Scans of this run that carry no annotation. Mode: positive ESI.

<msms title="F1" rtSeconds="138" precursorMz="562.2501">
<productMz>102.0538 110.0588 120.0620 122.0907 173.1294 183.1503 203.0999 211.1424 213.1539 217.1161 219.0862 231.0951 232.1032 233.9613 242.1171 243.1177 247.0691 282.0993 298.1757 315.1666 316.1832 326.1140 326.6778 330.2012 342.1597 344.1236 344.1817 368.1333 410.1559 442.1971 455.6689 458.2118 487.3065 531.2319 531.2869 551.7424</productMz>
<rel_int>14 14 12 12 12 11 13 36 13 82 13 37 12 11 11 11 12 12 13 27 100 13 13 41 12 17 14 12 14 13 12 16 12 13 13 13</rel_int>
</msms>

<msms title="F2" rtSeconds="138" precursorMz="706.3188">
<productMz>105.0552 120.0817 155.0775 199.1323 204.0798 217.0773 226.1166 235.1065 240.0265 252.0140 269.1364 279.1071 292.1036 306.7705 324.1377 331.1639 334.1394 357.2140 369.0267 376.1772 410.1972 411.2048 427.8489 428.2102 429.2150 442.0842 583.6740 588.2476 605.2126 609.5554 613.2733 615.6002 696.3245 702.3413 704.3646 706.3165</productMz>
<rel_int>10 7 7 7 7 9 12 10 9 9 9 11 12 8 9 8 8 9 8 9 11 9 8 100 22 8 9 9 10 8 8 10 8 8 8 25</rel_int>
</msms>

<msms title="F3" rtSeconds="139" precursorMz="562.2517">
<productMz>133.0642 157.0826 162.1355 184.1518 187.1086 203.0994 211.1429 213.0842 217.1146 218.1254 218.9920 219.0744 219.1322 244.1160 247.0742 250.1138 254.1529 298.1786 315.1383 316.1826 317.1913 330.2040 344.1255 344.1801 345.1191 355.1083 359.1562 423.1843 438.7368 468.7225 512.6666 551.7331 552.8127 553.7297 559.1531 562.2546</productMz>
<rel_int>15 14 14 13 13 21 50 12 44 15 13 13 25 13 24 12 12 15 12 100 28 18 34 15 12 18 12 12 14 12 13 14 14 12 12 12</rel_int>
</msms>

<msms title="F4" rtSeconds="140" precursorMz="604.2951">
<productMz>91.0541 119.0508 136.0758 137.0781 169.1330 197.1260 227.1027 229.1158 233.1288 235.0699 236.1078 245.1122 257.0336 261.1212 262.1183 265.1122 291.1288 292.1002 298.1820 318.3523 326.1717 342.1837 343.1980 360.1913 361.1953 378.1023 441.2293 442.2403 453.0532 461.2363 462.2732 489.2330 490.2366 491.2376 586.2891 604.2963</productMz>
<rel_int>4 4 17 6 11 5 23 8 17 5 6 7 5 26 5 5 4 5 9 5 20 5 5 37 8 5 23 7 6 18 5 94 26 6 7 100</rel_int>
</msms>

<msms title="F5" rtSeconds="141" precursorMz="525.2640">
<productMz>111.0710 115.0850 117.0692 120.0773 130.0508 141.0687 182.1251 186.1192 213.1206 215.1330 220.1001 226.1188 227.0886 244.1270 245.0971 245.1297 253.1203 270.1064 295.1674 312.1936 316.1489 327.2137 357.2093 365.1666 380.1936 395.6936 442.1511 443.4861 449.2090 493.1633 501.1765 502.2352 507.2318 511.1727 517.7045 525.2677</productMz>
<rel_int>7 7 8 8 7 8 8 8 10 10 7 7 6 100 9 16 9 6 9 6 7 6 12 7 8 7 6 8 9 9 6 7 7 7 8 7</rel_int>
</msms>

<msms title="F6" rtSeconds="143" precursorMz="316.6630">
<productMz>104.0532 120.0729 127.0843 129.0977 130.0644 136.0727 148.0555 153.1000 155.0800 164.0353 175.0871 180.0990 188.0651 196.0515 199.1155 211.0308 224.1282 227.0647 240.1405 243.1053 260.1373 266.1435 267.1124 269.0908 270.1489 271.1206 285.1244 298.1339 301.1567 302.1472 303.1522 304.1609 308.0537 314.2069</productMz>
<rel_int>21 16 20 26 36 20 18 21 16 17 28 23 19 23 16 16 20 19 23 17 16 25 25 22 16 17 25 21 31 100 39 16 18 17</rel_int>
</msms>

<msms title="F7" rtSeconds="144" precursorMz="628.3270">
<productMz>127.0867 155.0874 159.0831 203.1064 214.1154 243.1307 244.1266 249.0925 258.1604 261.1379 270.1554 273.1646 274.0957 284.1216 284.1970 303.1327 316.1653 319.1761 335.1327 344.1492 365.2122 368.1790 369.2153 377.1593 393.1538 411.2693 415.2161 416.2207 429.2282 452.2238 515.2909 524.2509 526.2927 531.1631 621.6848 628.3292</productMz>
<rel_int>6 5 3 3 5 8 12 4 4 7 4 4 4 32 5 5 4 3 4 4 3 4 6 3 6 3 100 30 4 4 3 3 4 4 3 5</rel_int>
</msms>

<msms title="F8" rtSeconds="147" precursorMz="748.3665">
<productMz>104.0485 122.0226 129.0593 167.0814 173.1133 185.0869 190.0524 201.1102 217.1305 226.0887 227.0047 233.1018 235.1077 244.1656 245.1706 268.1031 311.1753 314.1540 353.1396 397.2063 478.2260 488.2731 489.2824 502.0452 504.2356 507.2233 512.2390 515.5211 544.1771 557.7665 568.1907 627.2811 683.3646 697.2852 744.4040 748.3676</productMz>
<rel_int>10 12 10 11 13 15 11 11 10 13 10 17 13 29 23 11 11 14 12 10 11 16 12 10 10 19 11 11 10 10 12 11 11 12 11 100</rel_int>
</msms>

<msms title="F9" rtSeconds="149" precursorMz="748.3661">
<productMz>110.0755 124.0721 140.0665 159.0781 185.0939 201.1272 217.1299 226.1485 233.0939 234.1012 244.1633 245.1298 261.0894 264.1320 278.1242 294.1944 315.0430 327.1705 343.1869 361.1491 390.0878 391.2369 405.2095 419.6852 431.1463 435.1448 467.2554 488.2764 553.7812 612.8498 618.3469 626.2983 730.3394 745.3308 745.8250 748.3681</productMz>
<rel_int>10 9 7 8 14 8 20 7 9 7 30 8 7 7 9 8 7 8 7 8 7 9 8 7 11 7 7 22 9 8 8 8 8 9 9 100</rel_int>
</msms>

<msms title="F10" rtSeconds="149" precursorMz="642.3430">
<productMz>101.0714 112.0394 115.0828 136.0750 143.1135 178.1027 187.1000 198.1251 205.1039 216.1289 226.1177 227.1216 230.1107 230.1469 240.1025 245.1116 252.1087 283.1318 312.1725 338.1265 355.1593 356.1562 404.6612 408.1786 454.2374 472.2361 473.2423 474.2329 495.2059 525.2651 527.2056 542.1469 567.2562 635.2813 640.3594 642.3451</productMz>
<rel_int>7 7 7 8 7 7 7 14 7 7 24 7 7 7 7 11 9 7 7 7 22 11 7 8 11 100 28 10 8 17 7 7 8 8 13 14</rel_int>
</msms>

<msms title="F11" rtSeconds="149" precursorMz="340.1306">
<productMz>105.9929 119.0877 120.0054 120.0763 129.1012 138.0028 141.0994 148.1112 169.0969 183.1476 188.0615 201.0792 203.0299 211.1377 229.1531 230.1571 231.1558 233.1103 235.1126 243.1239 244.1235 252.1600 255.1431 262.0738 262.1446 291.1119 294.1910 307.1189 310.0432 310.1307 321.3080 322.1107 324.2058 326.2035</productMz>
<rel_int>7 8 6 6 7 6 7 5 7 7 5 5 7 11 100 16 4 8 7 6 6 8 8 7 7 5 7 6 5 5 5 6 5 5</rel_int>
</msms>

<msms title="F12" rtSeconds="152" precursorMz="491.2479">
<productMz>116.0728 121.0797 127.0898 129.0672 129.1006 147.1181 183.1115 185.0896 201.1247 202.1212 209.0908 226.0887 230.1182 249.1020 254.0704 261.1294 263.1383 264.0964 264.1407 265.1334 279.1328 280.1308 313.6677 327.1669 341.1795 373.2222 374.1815 381.0278 390.1664 392.1799 401.1481 408.6920 447.0996 447.6970 458.5561 482.7208</productMz>
<rel_int>6 5 5 5 5 5 6 5 17 5 8 5 6 5 5 5 100 5 10 9 35 5 6 6 9 5 6 5 6 5 6 5 5 6 5 6</rel_int>
</msms>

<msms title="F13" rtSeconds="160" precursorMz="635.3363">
<productMz>122.0995 167.0779 195.1141 211.1464 217.1143 226.1192 229.1523 240.8684 274.0825 279.1434 285.0895 293.1276 294.1823 295.1910 296.1611 314.1701 315.1734 316.1772 341.1743 372.1701 374.1718 381.2452 387.1903 391.2382 419.2159 427.2531 428.2357 429.2652 436.2616 521.2197 528.3250 541.6931 548.2815 582.7373 632.8024 633.3539</productMz>
<rel_int>16 12 12 21 43 12 14 13 17 13 14 12 13 13 33 100 32 15 12 14 13 15 15 21 26 22 12 12 12 16 16 12 12 12 16 18</rel_int>
</msms>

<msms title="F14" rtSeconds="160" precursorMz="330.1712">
<productMz>100.9397 119.0812 120.0788 121.0907 141.0985 143.1162 145.0076 151.0856 169.1202 171.1125 171.9616 187.1680 190.0633 194.1221 199.1267 206.0906 208.1170 211.1175 217.1342 225.0938 227.0377 227.1007 229.1523 230.1137 243.1518 244.1315 245.1118 245.1524 246.1241 257.1420 268.1618 273.1485 296.1361 316.1660 317.1646</productMz>
<rel_int>11 11 29 10 11 18 9 11 10 14 10 9 10 10 9 9 11 9 64 18 9 13 9 9 9 21 100 10 12 10 37 10 10 26 10</rel_int>
</msms>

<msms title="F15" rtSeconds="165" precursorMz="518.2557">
<productMz>110.0693 123.9968 148.0846 153.0975 171.0422 197.1307 209.0534 213.0900 217.1329 222.0547 229.1538 229.9194 230.1529 233.1194 253.1456 288.1873 306.1089 308.1165 319.9405 322.9822 360.6730 363.7124 364.1601 373.1760 376.2058 389.0907 397.1820 397.6900 402.2084 415.1140 418.2115 419.1826 424.9699 451.4882 498.4775 518.2578</productMz>
<rel_int>9 11 9 10 10 9 13 11 9 9 10 9 12 10 13 9 9 11 9 12 9 9 9 13 9 9 16 11 9 13 10 21 10 10 10 100</rel_int>
</msms>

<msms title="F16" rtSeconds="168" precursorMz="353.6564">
<productMz>132.0773 153.0286 196.0571 202.1240 205.0726 206.0592 209.0592 215.1359 225.1178 235.1248 237.0470 244.0551 250.0511 252.0662 267.1108 268.0608 270.0148 271.0453 286.0709 291.1288 292.1308 294.1057 296.1492 297.1159 302.1480 310.1307 312.0601 312.1514 321.1126 335.1436 337.1487 345.1830 353.6570</productMz>
<rel_int>10 10 10 9 10 10 11 11 11 18 11 12 10 10 12 12 11 11 9 10 20 11 15 33 13 11 9 12 10 13 11 10 100</rel_int>
</msms>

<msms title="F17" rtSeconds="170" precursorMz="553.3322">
<productMz>92.0565 115.9636 120.0784 141.1088 160.0755 186.1219 200.1404 213.1107 228.1406 229.1514 251.0992 262.1202 262.1510 265.1187 278.0512 281.1140 325.1879 326.2057 327.2078 328.1419 328.2175 390.2135 408.0811 415.2234 431.5015 447.2384 453.7519 457.2410 463.9851 489.1918 504.2043 510.9838 519.1309 520.9179 527.9867 528.0245</productMz>
<rel_int>5 5 9 4 5 7 4 5 9 19 5 6 5 5 6 5 6 100 46 6 8 5 5 6 6 5 5 5 6 5 6 5 6 6 5 6</rel_int>
</msms>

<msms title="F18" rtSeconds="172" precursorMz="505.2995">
<productMz>91.0498 119.0573 134.0641 136.0761 137.0757 141.1041 162.0620 177.0982 202.1240 211.1492 214.1277 219.0715 229.1523 229.2614 230.1540 231.1530 237.0653 249.1573 250.1612 266.1430 269.9756 270.0606 277.1519 294.1978 301.1359 306.2099 364.1335 389.6990 394.7367 400.1051 410.3824 420.7370 421.2839 445.1882 449.5252 468.2318</productMz>
<rel_int>3 4 3 14 4 3 3 4 3 3 3 4 100 3 21 3 3 8 3 3 4 3 5 4 3 4 4 4 4 3 3 4 3 4 5 3</rel_int>
</msms>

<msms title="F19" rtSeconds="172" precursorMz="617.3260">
<productMz>120.0791 127.0857 147.0770 150.8321 155.0750 162.1025 179.0995 183.1481 195.0669 211.1439 212.1480 219.1038 226.1156 229.1613 256.1511 266.1235 285.1365 298.1476 298.1795 302.1469 314.6583 316.1850 317.1914 341.1783 371.2115 399.2007 463.2465 464.2722 484.2903 494.8076 512.2840 534.2662 536.9312 585.2606 609.2755 617.3228</productMz>
<rel_int>13 29 10 11 14 10 12 14 11 11 9 10 10 9 11 20 9 10 10 11 11 100 11 9 11 18 20 10 10 13 12 13 9 9 10 38</rel_int>
</msms>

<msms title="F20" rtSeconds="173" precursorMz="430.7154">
<productMz>116.0728 120.0791 121.0836 173.1291 195.0752 209.0477 214.0865 217.1321 218.1344 224.0835 230.1137 231.1267 245.0597 245.1267 246.1311 249.1019 276.1707 278.1308 290.1523 291.1017 309.1473 311.1543 327.9768 336.1419 359.2079 360.2047 373.2224 384.6663 395.2111 422.6978 428.2151 430.7152</productMz>
<rel_int>17 18 15 24 18 15 17 94 37 16 39 22 15 40 16 18 18 16 18 16 15 19 17 16 49 17 17 15 19 50 18 100</rel_int>
</msms>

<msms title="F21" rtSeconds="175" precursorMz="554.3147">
<productMz>98.0572 126.0505 183.1127 187.0701 188.9654 195.0891 195.1123 201.1253 202.1382 217.1300 229.1152 229.1533 230.1556 238.0739 247.1127 263.1385 280.1645 283.1351 286.9597 299.9120 326.2045 327.2107 328.1879 336.1237 337.3098 357.1839 359.9142 360.1898 395.0885 406.1388 422.0639 428.0423 438.2162 460.1802 471.9748 537.5166</productMz>
<rel_int>9 5 5 6 5 6 10 9 6 5 7 30 14 5 5 16 5 5 6 5 100 40 5 5 5 5 5 93 5 6 6 6 6 7 5 5</rel_int>
</msms>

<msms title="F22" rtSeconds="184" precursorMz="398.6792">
<productMz>99.0919 124.1120 171.0734 175.1134 177.0400 188.0370 198.0868 204.0911 211.0683 211.1406 229.1583 240.0881 240.1375 244.0955 262.1220 267.0781 278.1076 279.9648 283.0800 284.1266 285.1264 301.0945 302.1204 313.0551 315.0924 326.1454 338.8055 340.1435 349.1465 362.1627 366.1668 379.1395 388.1575 390.1695 392.6807 398.6787</productMz>
<rel_int>15 13 14 15 12 12 13 15 12 13 12 13 14 13 18 12 12 18 12 12 12 12 15 12 13 29 14 12 27 13 12 12 13 14 15 100</rel_int>
</msms>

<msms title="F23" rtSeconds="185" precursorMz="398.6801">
<productMz>142.0910 202.1014 208.0625 219.9024 222.1039 225.9362 238.9616 240.0604 246.0945 254.1148 259.1104 262.1188 273.0923 284.0595 297.1457 302.8433 304.1495 311.6702 323.1681 326.1340 326.1640 340.1346 344.1659 349.1484 352.2059 365.1704 365.2388 381.1908 391.6882 397.1786 398.6806</productMz>
<rel_int>18 16 13 17 16 15 17 15 15 14 17 15 14 16 14 15 15 14 19 35 18 18 15 64 18 21 19 16 18 18 100</rel_int>
</msms>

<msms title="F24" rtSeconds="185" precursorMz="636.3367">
<productMz>120.0789 134.0687 136.0774 155.0775 183.1465 211.1319 212.1019 212.1475 226.1216 233.1236 233.1599 244.1266 261.1220 261.1552 262.1195 263.1115 277.0837 279.1383 307.0806 312.1780 322.0749 336.1346 342.0714 342.1744 358.2268 364.9386 376.1854 377.1867 399.1867 493.2871 508.8595 518.8863 536.2171 543.6946 552.2704 593.0618</productMz>
<rel_int>25 14 13 13 13 12 13 13 12 76 20 12 73 25 21 14 14 15 14 12 13 18 13 13 30 12 100 43 13 19 14 13 13 12 13 13</rel_int>
</msms>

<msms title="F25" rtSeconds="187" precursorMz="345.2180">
<productMz>93.0380 109.0720 110.0698 111.0767 111.1255 116.0707 161.1127 163.0763 166.0542 167.0702 167.1551 176.1176 178.1333 179.1331 183.1437 184.9732 188.1188 206.1310 207.1341 207.1611 211.1415 214.0171 217.1507 223.1540 224.1544 229.1534 230.1557 234.1185 251.1490 252.1457 254.0863 279.1401 302.1930 307.2060 319.2104 330.1899</productMz>
<rel_int>6 6 44 13 6 23 5 8 5 6 6 6 11 6 15 5 5 11 9 8 6 5 9 34 11 99 24 6 100 14 6 6 6 6 12 13</rel_int>
</msms>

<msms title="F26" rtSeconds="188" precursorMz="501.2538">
<productMz>155.0849 183.0908 204.1423 207.1112 209.0534 213.0683 229.1544 230.1128 231.1195 240.1714 255.0954 266.1603 293.1446 296.0839 298.1786 318.9025 330.1704 339.2070 344.2008 346.1333 362.1968 366.1059 371.2039 373.2029 386.6974 388.2085 398.6822 399.2082 400.7084 401.2198 447.2266 452.2872 484.2949 486.1700 486.2051 501.2527</productMz>
<rel_int>10 13 10 10 10 12 14 100 25 11 10 12 11 12 12 11 10 15 11 11 12 12 12 10 10 12 12 12 11 13 12 11 11 11 10 10</rel_int>
</msms>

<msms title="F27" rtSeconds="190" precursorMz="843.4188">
<productMz>207.0825 255.0732 286.1718 295.0991 304.1981 305.0764 321.1048 329.1232 407.2267 409.2430 414.2230 431.1935 432.2014 478.2477 504.2752 544.2745 575.2573 582.3340 601.2776 603.3435 631.2873 637.5291 641.4319 647.2831 654.1068 706.2101 722.7751 727.2092 732.8300 741.4915 743.3502 744.3511 764.3900 776.8066 788.8763 843.4159</productMz>
<rel_int>10 11 11 11 19 11 15 12 21 12 12 16 12 10 29 12 12 12 11 31 10 10 11 18 10 10 10 13 13 11 10 13 11 12 11 100</rel_int>
</msms>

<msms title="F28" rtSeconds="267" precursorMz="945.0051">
<productMz>114.9079 568.1384 589.8982 653.6691 670.5107 687.7802 731.0273 740.6899 742.2225 743.4747 805.9661 820.0297 825.9464 840.7476 841.3128 844.0783 845.0031 867.0156 879.7643 885.3655 910.8452</productMz>
<rel_int>49 85 76 84 100 60 53 76 82 67 65 47 38 53 89 56 56 91 96 71 75</rel_int>
</msms>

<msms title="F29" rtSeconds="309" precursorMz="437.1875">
<productMz>188.9024 192.8924 255.8678 256.2911 266.1169 278.9871 285.1868 289.9016 290.2030 308.1339 326.9221 332.8535 335.1034 335.7882 338.1393 338.1906 341.1964 359.4124 360.8391 374.9992 376.0398 377.1050 382.8077 393.7848 395.1101 397.1823 408.9331 409.7218 415.8881 420.8837 429.1003 437.1897</productMz>
<rel_int>4 4 4 4 5 3 5 5 4 4 3 4 5 4 4 4 3 6 4 3 5 5 5 3 4 5 5 5 4 3 6 100</rel_int>
</msms>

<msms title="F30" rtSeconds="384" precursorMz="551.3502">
<productMz>107.9635 227.1274 247.9260 269.1721 310.2740 312.8297 314.7493 346.9402 391.9201 403.8251 405.7979 411.3255 431.4847 436.9303 442.1841 444.8732 447.3517 462.8545 487.0734 489.6930 510.4665 510.9853 512.0405 512.8058 513.1346 518.9989 519.9830 527.9880 528.4800 528.9922 529.3398 532.3826 536.9887 537.4759 538.0057 551.3531</productMz>
<rel_int>11 10 13 9 11 8 9 9 9 9 15 9 11 13 9 11 10 11 10 10 12 20 11 11 15 9 12 10 13 13 11 12 10 12 12 100</rel_int>
</msms>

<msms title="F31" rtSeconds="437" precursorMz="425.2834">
<productMz>218.8917 237.1141 252.1495 255.1523 263.0016 281.1638 307.1639 333.8846 343.1939 354.1790 359.7818 363.7879 365.1320 366.2235 371.1383 377.7926 377.8196 379.7434 384.1784 389.2864 390.2759 421.3120 423.4620 425.2848</productMz>
<rel_int>5 3 4 2 3 3 4 5 3 4 3 4 3 3 3 3 3 3 2 4 3 2 2 100</rel_int>
</msms>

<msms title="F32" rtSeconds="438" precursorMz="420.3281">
<productMz>96.1307 171.1371 172.1395 177.0901 189.1840 218.8446 219.0918 240.8435 271.8412 278.0675 279.0600 284.8911 295.1910 316.7818 320.8087 341.2145 351.2618 354.8980 355.8466 376.2787 379.8209 381.4157 403.3042 404.3087 418.1826</productMz>
<rel_int>14 100 31 16 8 15 13 15 17 11 8 10 23 12 16 10 15 9 11 15 14 16 13 11 14</rel_int>
</msms>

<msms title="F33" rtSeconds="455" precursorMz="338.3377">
<productMz>111.1128 179.1711 194.0320 200.0059 212.1936 212.7734 223.1969 227.1723 239.2411 240.2451 245.8727 251.2392 252.8732 254.2477 262.1153 266.2466 282.2720 283.1695 287.2795 295.1942 296.1896 296.2855 297.8898 303.2968 309.1364 313.1943 318.8027 319.2961 320.3009 321.3099 322.3030 322.3401 331.2080 335.2196 336.3249 338.3403</productMz>
<rel_int>6 5 6 6 5 5 4 6 4 5 5 6 4 6 5 5 4 14 4 6 4 6 6 7 6 5 6 5 11 23 6 8 8 6 11 100</rel_int>
</msms>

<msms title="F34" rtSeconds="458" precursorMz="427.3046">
<productMz>149.1245 220.8292 296.1349 311.2942 405.0689 424.7891 425.1868 425.2861</productMz>
<rel_int>10 9 7 5 9 7 6 100</rel_int>
</msms>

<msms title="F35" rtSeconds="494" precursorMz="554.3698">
<productMz>192.9889 199.1461 243.1232 298.3499 323.2177 336.2582 352.7883 369.8060 407.0005 409.1499 413.2960 424.7111 441.1181 442.9956 464.0016 474.9688 493.7943 511.0551 511.4868 516.7494 525.2886 526.9263 528.0179 528.4933 528.9690 535.0426 550.6255 551.3773 551.5045 551.5361 551.6180 551.6382 551.6473 552.3959 552.6998 554.3654</productMz>
<rel_int>16 16 15 20 17 20 18 16 16 12 17 13 18 22 18 16 12 17 20 14 14 24 20 16 22 22 14 14 14 12 42 12 51 19 14 100</rel_int>
</msms>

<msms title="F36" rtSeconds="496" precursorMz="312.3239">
<productMz>110.0962 211.1374 226.2170 237.2120 264.1898 271.2971 284.1128 293.2828 310.1618 310.3083 310.3440 312.3239</productMz>
<rel_int>12 8 6 9 12 15 10 11 13 31 5 100</rel_int>
</msms>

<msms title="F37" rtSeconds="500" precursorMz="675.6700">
<productMz>97.0984 109.1010 111.1107 112.1235 114.0927 121.1058 123.1146 125.0976 128.1029 167.1831 170.1509 191.1834 198.1817 205.1919 209.1797 225.2488 226.2127 237.2243 254.2603 268.2656 277.2853 279.2527 282.2853 296.3018 303.3006 317.1890 319.3036 320.6662 321.3120 322.3099 335.8754 338.3398 339.3433 340.3423 372.9143 395.2580</productMz>
<rel_int>6 5 5 5 4 4 5 5 5 5 5 5 5 6 4 4 4 5 4 5 5 4 5 6 9 4 5 5 29 4 5 100 22 8 5 4</rel_int>
</msms>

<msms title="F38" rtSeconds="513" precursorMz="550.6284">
<productMz>115.9591 117.9573 118.9574 194.0014 327.1916 337.8246 378.1172 394.2542 509.9630 509.9945 517.4549 521.9890 527.9860 528.4933 528.9827 529.8659 546.2707 547.3915 548.0200 548.3412 548.6114 550.6232</productMz>
<rel_int>5 11 11 9 8 14 8 13 11 12 10 12 5 5 8 7 9 10 7 7 7 100</rel_int>
</msms>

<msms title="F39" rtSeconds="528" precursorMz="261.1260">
<productMz>142.9812 176.8492 195.0000 201.1466 231.8484 232.0968 233.1038 245.1248 246.1246 248.1252 249.1330 259.1484 259.1772</productMz>
<rel_int>42 29 60 39 29 57 38 56 100 55 74 96 51</rel_int>
</msms>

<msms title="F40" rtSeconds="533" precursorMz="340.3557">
<productMz>91.0515 96.8848 100.0732 111.0771 111.1160 114.0871 123.9368 125.0975 125.1398 128.1051 135.1136 136.1166 149.1308 151.1433 153.1268 163.1408 167.1779 177.1694 212.2029 223.2088 226.2139 234.2378 240.2334 240.2777 241.2417 254.2460 263.2853 280.3005 283.2819 303.3034 304.3133 305.3052 321.3114 322.2208 338.3413 340.3547</productMz>
<rel_int>7 6 5 6 6 6 5 5 5 9 5 8 9 5 8 5 5 8 11 10 5 8 10 6 7 12 6 5 5 18 7 5 19 5 33 100</rel_int>
</msms>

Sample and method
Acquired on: maXis
This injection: blank injection
Project: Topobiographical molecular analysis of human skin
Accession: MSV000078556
